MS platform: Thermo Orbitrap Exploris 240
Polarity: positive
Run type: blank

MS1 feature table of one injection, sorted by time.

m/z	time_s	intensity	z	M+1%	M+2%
240.180	979	2.3e4	-	-	-
199.039	979	1.9e4	-	-	-
194.154	979	1.6e4	-	-	-
218.033	979	1.3e4	-	-	-
183.149	979	1.2e4	-	-	-
255.955	979	1.0e4	-	-	-
180.102	979	9.0e3	-	-	-
196.118	979	8.1e3	-	-	-
216.054	979	6.9e3	-	-	-
169.097	979	6.8e3	-	-	-
152.070	979	6.6e3	-	-	-
162.149	979	6.4e3	-	-	-
221.138	979	6.2e3	-	-	-
182.117	979	5.9e3	-	-	-
221.153	979	5.2e3	-	-	-
282.154	979	4.7e3	-	-	-
198.128	979	4.7e3	-	-	-
244.896	980	5.2e3	-	-	-
542.864	982	9.4e3	-	-	-
272.222	982	7.0e3	-	-	-
540.809	984	1.6e4	-	-	-
542.773	984	1.2e4	-	-	-
346.910	984	6.8e3	-	-	-
364.920	984	6.8e3	-	-	-
620.776	984	6.2e3	-	-	-
402.905	984	6.1e3	-	-	-
242.907	985	3.0e4	-	-	-
382.866	985	3.0e4	-	-	-
322.874	985	2.9e4	-	-	-
502.824	985	8.0e3	-	-	-
404.848	985	8.0e3	-	-	-
224.940	985	7.4e3	-	-	-
344.855	985	7.3e3	-	-	-
362.866	985	6.5e3	-	-	-
540.785	985	4.7e3	-	-	-
358.960	985	4.5e3	-	-	-
346.881	985	4.3e3	-	-	-
128.953	987	4.8e4	-	-	-
340.884	987	4.6e4	-	-	-
284.889	987	2.8e4	-	-	-
186.912	987	2.6e4	-	-	-
460.843	987	1.6e4	-	-	-
324.899	987	1.5e4	-	-	-
271.227	987	1.3e4	-	-	-
444.887	987	9.4e3	-	-	-
480.817	987	9.3e3	-	-	-
403.869	987	8.8e3	-	-	-
462.807	987	7.8e3	-	-	-
171.113	987	7.3e3	-	-	-
664.758	987	6.8e3	-	-	-
162.076	987	6.3e3	-	-	-
264.889	987	6.1e3	-	-	-
124.937	987	5.9e3	-	-	-
419.316	987	5.7e3	-	-	-
181.133	987	5.5e3	-	-	-
162.112	987	5.4e3	-	-	-
226.904	987	5.4e3	-	-	-
424.858	987	4.9e3	-	-	-
366.880	987	4.4e3	-	-	-
440.825	988	2.9e4	-	-	-
125.071	988	1.5e4	-	-	-
418.861	988	1.1e4	-	-	-
426.847	988	9.1e3	-	-	-
584.791	988	9.0e3	-	-	-
168.946	988	8.8e3	-	-	-
244.962	988	7.5e3	-	-	-
266.944	988	6.5e3	-	-	-
320.885	988	6.5e3	-	-	-
306.871	988	6.3e3	-	-	-
319.267	988	5.4e3	-	-	-
175.119	988	5.2e3	-	-	-
139.123	990	5.8e4	-	-	-
136.062	990	1.4e4	-	-	-
125.107	990	9.9e3	-	-	-
504.854	990	9.0e3	-	-	-
153.102	990	7.6e3	-	-	-
199.107	990	7.5e3	-	-	-
500.792	990	6.1e3	-	-	-
189.148	990	5.8e3	-	-	-
156.102	990	5.4e3	-	-	-
305.179	990	5.2e3	-	-	-
170.154	990	4.8e3	-	-	-
298.903	991	1.5e4	-	-	-
482.842	991	1.2e4	-	-	-
562.809	991	7.5e3	-	-	-
202.084	991	7.2e3	-	-	-
246.922	991	7.1e3	-	-	-
504.824	991	6.6e3	-	-	-
196.133	991	6.0e3	-	-	-
322.910	991	6.0e3	-	-	-
242.972	991	5.8e3	-	-	-
281.048	991	5.7e3	-	-	-
400.887	991	5.7e3	-	-	-
239.001	993	2.7e4	-	-	-
402.876	993	1.4e4	-	-	-
381.887	995	9.3e3	-	-	-
398.905	995	6.4e3	-	-	-
542.838	995	6.2e3	-	-	-
318.938	995	5.5e3	-	-	-
230.138	995	4.8e3	-	-	-
374.898	996	1.3e4	-	-	-
379.898	996	7.1e3	-	-	-
301.921	996	6.9e3	-	-	-
140.143	998	9.2e3	-	-	-
144.138	998	7.7e3	-	-	-
202.143	998	7.0e3	-	-	-
123.091	998	6.2e3	-	-	-
167.154	998	5.9e3	-	-	-
214.144	998	5.8e3	-	-	-
154.122	998	5.6e3	-	-	-
600.797	998	4.8e3	-	-	-
127.075	998	4.8e3	-	-	-
156.138	999	3.6e4	-	-	-
202.083	999	8.1e3	-	-	-
362.891	999	5.9e3	-	-	-
185.164	999	5.8e3	-	-	-
502.908	999	5.4e3	-	-	-
392.931	999	5.0e3	-	-	-
202.073	1001	1.0e4	-	-	-
286.924	1001	7.6e3	-	-	-
185.081	1001	4.4e3	-	-	-
212.991	1002	1.2e4	-	-	-
150.991	1004	2.3e4	-	-	-
420.897	1004	1.6e4	-	-	-
476.827	1004	9.8e3	-	-	-
395.967	1004	5.9e3	-	-	-
267.974	1004	5.7e3	-	-	-
209.138	1004	5.5e3	-	-	-
123.080	1004	5.3e3	-	-	-
199.096	1004	4.9e3	-	-	-
520.835	1006	1.3e4	-	-	-
359.905	1006	1.2e4	-	-	-
377.928	1006	1.1e4	-	-	-
439.872	1006	9.0e3	-	-	-
400.898	1006	8.3e3	-	-	-
250.947	1006	7.8e3	-	-	-
386.898	1006	7.2e3	-	-	-
158.951	1006	6.1e3	-	-	-
536.794	1006	6.1e3	-	-	-
183.078	1006	5.3e3	-	-	-
544.870	1006	5.2e3	-	-	-
170.092	1006	4.9e3	-	-	-
202.107	1006	4.6e3	-	-	-
298.961	1006	4.6e3	-	-	-
278.975	1007	6.6e4	-	-	-
500.834	1007	1.4e4	-	-	-
418.908	1007	1.3e4	-	-	-
184.957	1007	1.2e4	-	-	-
178.958	1007	1.1e4	-	-	-
519.850	1007	1.1e4	-	-	-
442.945	1007	8.0e3	-	-	-
333.921	1007	7.9e3	-	-	-
201.998	1007	7.8e3	-	-	-
413.887	1007	7.0e3	-	-	-
237.979	1007	5.9e3	-	-	-
540.832	1007	5.3e3	-	-	-
168.102	1007	4.3e3	-	-	-
316.894	1009	5.0e4	-	-	-
156.981	1009	4.2e4	-	-	-
396.861	1009	2.1e4	-	-	-
156.077	1009	1.8e4	-	-	-
177.961	1009	1.8e4	-	-	-
216.035	1009	1.6e4	-	-	-
299.951	1009	1.5e4	-	-	-
197.988	1009	1.4e4	-	-	-
188.947	1009	1.3e4	-	-	-
296.965	1009	1.1e4	-	-	-
271.965	1009	1.0e4	-	-	-
480.864	1009	9.7e3	-	-	-
419.872	1009	9.1e3	-	-	-
357.958	1009	8.6e3	-	-	-
498.874	1009	8.1e3	-	-	-
215.004	1009	6.4e3	-	-	-
282.924	1009	6.0e3	-	-	-
422.857	1009	5.5e3	-	-	-
358.942	1009	5.5e3	-	-	-
279.974	1009	5.4e3	-	-	-
604.837	1009	5.2e3	-	-	-
287.233	1009	5.0e3	-	-	-
124.024	1009	5.0e3	-	-	-
602.848	1009	4.6e3	-	-	-
360.902	1010	5.7e4	1	10	-
340.931	1010	5.4e4	-	-	-
420.868	1010	3.5e4	1	16	-
193.988	1010	3.5e4	-	-	-
440.868	1010	3.5e4	-	-	-
202.958	1010	2.1e4	-	-	-
580.801	1010	1.3e4	-	-	-
236.928	1010	1.2e4	-	-	-
218.024	1010	1.2e4	-	-	-
295.973	1010	9.0e3	-	-	-
524.870	1010	8.8e3	-	-	-
462.915	1010	8.4e3	-	-	-
338.020	1010	7.8e3	-	-	-
340.902	1010	7.2e3	-	-	-
156.962	1010	6.5e3	-	-	-
352.938	1010	6.4e3	-	-	-
460.926	1010	6.0e3	-	-	-
378.941	1010	5.8e3	-	-	-
457.894	1010	5.3e3	-	-	-
640.768	1010	5.3e3	-	-	-
450.341	1010	5.2e3	-	-	-
201.961	1010	5.1e3	-	-	-
341.930	1010	4.8e3	-	-	-
358.913	1012	6.0e4	1	13	-
384.938	1012	1.9e4	-	-	-
444.905	1012	1.2e4	-	-	-
456.828	1012	1.2e4	-	-	-
255.938	1012	1.1e4	-	-	-
364.967	1012	9.1e3	-	-	-
303.011	1012	8.3e3	-	-	-
392.960	1012	6.8e3	-	-	-
376.939	1012	6.5e3	-	-	-
322.982	1012	6.4e3	-	-	-
338.942	1012	6.3e3	-	-	-
478.875	1012	5.8e3	-	-	-
604.808	1012	5.7e3	-	-	-
131.069	1012	5.2e3	-	-	-
240.107	1012	5.1e3	-	-	-
241.216	1012	4.3e3	-	-	-
264.066	1012	4.1e3	-	-	-
127.123	1013	3.9e4	-	-	-
453.916	1013	1.4e4	-	-	-
522.882	1013	1.1e4	-	-	-
260.964	1013	9.0e3	-	-	-
464.904	1013	8.7e3	-	-	-
560.801	1013	8.6e3	-	-	-
524.842	1013	8.5e3	-	-	-
200.008	1013	7.2e3	-	-	-
462.886	1013	6.1e3	-	-	-
216.123	1013	5.9e3	-	-	-
438.908	1013	5.9e3	-	-	-
464.875	1013	5.8e3	-	-	-
256.935	1013	5.7e3	-	-	-
303.975	1013	4.9e3	-	-	-
266.105	1013	4.1e3	-	-	-
280.935	1015	6.1e4	-	-	-
174.972	1015	1.7e4	-	-	-
436.890	1015	1.5e4	-	-	-
498.845	1015	1.3e4	-	-	-
394.872	1015	1.3e4	-	-	-
480.835	1015	6.6e3	-	-	-
439.884	1015	6.3e3	-	-	-
240.144	1015	6.0e3	-	-	-
281.935	1015	5.7e3	-	-	-
317.894	1015	5.1e3	-	-	-
375.939	1016	4.2e4	-	-	-
304.971	1016	2.0e4	-	-	-
356.952	1016	1.4e4	-	-	-
374.943	1016	9.8e3	-	-	-
381.952	1016	9.0e3	-	-	-
312.987	1016	6.7e3	-	-	-
479.913	1016	6.7e3	-	-	-
442.916	1016	6.6e3	-	-	-
191.999	1016	6.3e3	-	-	-
173.153	1016	6.3e3	-	-	-
318.891	1016	6.1e3	-	-	-
417.957	1016	6.0e3	-	-	-
230.175	1016	5.9e3	-	-	-
418.879	1016	5.8e3	-	-	-
557.890	1016	5.6e3	-	-	-
384.909	1016	5.5e3	-	-	-
221.153	1016	5.4e3	-	-	-
201.112	1016	5.4e3	-	-	-
188.988	1016	5.3e3	-	-	-
360.909	1016	4.9e3	-	-	-
155.070	1016	4.6e3	-	-	-
185.081	1016	4.5e3	-	-	-
297.962	1018	4.5e4	-	-	-
382.949	1018	2.7e4	-	-	-
357.916	1018	1.5e4	-	-	-
279.939	1018	1.3e4	-	-	-
332.916	1018	1.1e4	-	-	-
390.964	1018	8.2e3	-	-	-
298.946	1018	5.5e3	-	-	-
396.869	1018	5.3e3	-	-	-
249.206	1018	5.1e3	-	-	-
131.107	1018	4.9e3	-	-	-
235.003	1018	4.6e3	-	-	-
191.073	1018	4.5e3	-	-	-
202.107	1018	4.5e3	-	-	-
225.042	1018	4.3e3	-	-	-
391.961	1020	3.0e4	-	-	-
469.938	1020	8.1e3	-	-	-
224.045	1020	6.8e3	-	-	-
495.934	1020	6.1e3	-	-	-
165.021	1020	4.8e3	-	-	-
513.945	1020	4.6e3	-	-	-
217.038	1020	4.4e3	-	-	-
164.128	1020	4.2e3	-	-	-
373.950	1021	1.1e4	-	-	-
415.997	1021	6.1e3	-	-	-
214.917	1021	5.8e3	-	-	-
302.982	1021	5.6e3	-	-	-
188.091	1021	4.6e3	-	-	-
218.033	1023	1.1e4	-	-	-
179.106	1023	4.5e3	-	-	-
139.112	1024	4.5e3	-	-	-
217.049	1026	1.3e4	-	-	-
201.072	1026	8.1e3	-	-	-
220.136	1026	8.0e3	-	-	-
392.931	1026	5.5e3	-	-	-
522.816	1026	5.5e3	-	-	-
209.128	1026	5.1e3	-	-	-
424.930	1027	8.6e3	-	-	-
202.083	1027	7.7e3	-	-	-
300.957	1027	6.6e3	-	-	-
378.905	1027	4.8e3	-	-	-
274.201	1027	4.7e3	-	-	-
317.288	1027	4.7e3	-	-	-
326.196	1027	4.3e3	-	-	-
500.919	1029	5.8e3	-	-	-
125.107	1029	5.3e3	-	-	-
418.843	1029	5.2e3	-	-	-
320.957	1031	9.6e3	-	-	-
174.991	1031	8.2e3	-	-	-
156.149	1031	7.3e3	-	-	-
218.138	1031	5.5e3	-	-	-
125.096	1031	5.4e3	-	-	-
166.086	1032	4.4e4	-	-	-
210.196	1032	1.9e4	-	-	-
284.207	1032	5.6e3	-	-	-
180.102	1032	5.3e3	-	-	-
305.179	1032	5.0e3	-	-	-
187.107	1032	4.9e3	-	-	-
225.148	1032	4.3e3	-	-	-
634.453	1034	5.4e3	-	-	-
170.154	1034	4.0e3	-	-	-
562.809	1036	7.3e3	-	-	-
546.400	1036	6.2e3	-	-	-
131.071	1036	5.3e3	-	-	-
678.479	1036	4.6e3	-	-	-
462.872	1036	4.3e3	-	-	-
158.165	1037	4.4e3	-	-	-
196.154	1039	5.6e3	-	-	-
444.923	1039	5.6e3	-	-	-
401.880	1039	5.2e3	-	-	-
508.839	1039	4.2e3	-	-	-
502.879	1039	4.1e3	-	-	-
127.075	1039	4.0e3	-	-	-
123.092	1039	3.8e3	-	-	-
246.922	1041	6.9e3	-	-	-
570.458	1041	6.5e3	-	-	-
184.169	1041	4.8e3	-	-	-
446.912	1041	4.8e3	-	-	-
184.181	1043	4.8e4	-	-	-
158.922	1043	8.5e3	-	-	-
261.131	1043	6.9e3	-	-	-
366.946	1043	6.2e3	-	-	-
346.881	1043	6.1e3	-	-	-
323.903	1043	5.1e3	-	-	-
182.165	1044	3.1e4	-	-	-
322.874	1044	1.7e4	-	-	-
426.847	1044	1.0e4	-	-	-
424.858	1044	8.8e3	-	-	-
119.130	1044	6.3e3	-	-	-
167.154	1044	6.2e3	-	-	-
234.918	1044	5.6e3	-	-	-
437.345	1044	5.5e3	-	-	-
221.925	1044	5.2e3	-	-	-
300.928	1044	4.6e3	-	-	-
214.144	1044	4.4e3	-	-	-
406.854	1044	4.4e3	-	-	-
582.802	1044	4.3e3	-	-	-
168.946	1046	1.4e4	-	-	-
242.972	1046	1.1e4	-	-	-
504.824	1046	9.1e3	-	-	-
324.217	1046	6.9e3	-	-	-
590.426	1046	6.2e3	-	-	-
586.780	1046	5.0e3	-	-	-
394.353	1046	4.1e3	-	-	-
128.953	1048	7.1e4	-	-	-
157.083	1048	1.7e4	-	-	-
403.869	1048	8.2e3	-	-	-
244.962	1048	7.5e3	-	-	-
360.884	1048	7.1e3	-	-	-
526.431	1048	6.6e3	-	-	-
322.939	1048	4.7e3	-	-	-
422.833	1048	4.6e3	-	-	-
221.153	1048	4.5e3	-	-	-
164.930	1049	1.1e5	-	-	-
262.907	1049	8.2e4	-	-	-
300.892	1049	6.8e4	-	-	-
242.907	1049	3.6e4	-	-	-
324.928	1049	2.8e4	-	-	-
186.912	1049	2.4e4	-	-	-
418.861	1049	1.3e4	-	-	-
460.844	1049	8.8e3	-	-	-
584.791	1049	7.7e3	-	-	-
238.199	1049	7.5e3	-	-	-
564.798	1049	7.5e3	-	-	-
236.899	1049	6.5e3	-	-	-
287.149	1049	5.0e3	-	-	-
162.008	1049	4.6e3	-	-	-
413.266	1049	4.6e3	-	-	-
202.107	1049	4.3e3	-	-	-
340.884	1051	3.4e4	-	-	-
484.832	1051	1.8e4	-	-	-
284.889	1051	1.7e4	-	-	-
500.817	1051	1.0e4	-	-	-
